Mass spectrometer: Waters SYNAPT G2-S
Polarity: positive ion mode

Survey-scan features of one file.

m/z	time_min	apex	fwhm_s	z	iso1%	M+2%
365.203	0.12	1.4e3	16	-	-	-
526.385	0.24	2.3e3	9	-	-	-
186.900	0.29	1.2e3	7	-	-	-
114.103	0.36	1.3e3	16	-	-	-
608.381	0.36	9.7e2	9	-	-	-
199.181	0.36	9.6e2	7	-	-	-
515.141	0.38	1.4e3	19	-	-	-
145.036	0.38	1.1e3	13	-	-	-
482.367	0.41	1.1e3	22	-	-	-
127.980	0.43	1.2e3	5	-	-	-
605.306	0.43	1.2e3	11	-	-	-
301.075	0.43	1.1e3	13	-	-	-
150.103	0.45	1.6e3	31	-	-	-
109.077	0.47	1.1e3	9	-	-	-
161.098	0.52	1.8e3	10	-	-	-
520.330	0.52	1.2e3	22	-	-	-
621.299	0.57	1.3e3	19	-	-	-
457.287	0.62	1.1e3	9	-	-	-
449.262	0.64	1.9e3	32	-	-	-
1041.060	0.71	1.5e3	10	-	-	-
295.189	0.71	1.5e3	17	-	-	-
583.321	0.71	1.4e3	28	-	-	-
525.297	0.71	1.3e3	9	-	-	-
229.141	0.71	1.0e3	9	-	-	-
446.264	0.74	1.6e3	20	-	-	-
387.169	0.76	1.2e3	6	-	-	-
193.931	0.76	1.1e3	18	-	-	-
93.070	0.76	1.1e3	15	-	-	-
526.384	0.83	2.2e3	16	-	-	-
390.163	0.83	2.0e3	9	-	-	-
144.983	0.86	1.1e3	26	-	-	-
281.246	0.88	1.0e3	9	-	-	-
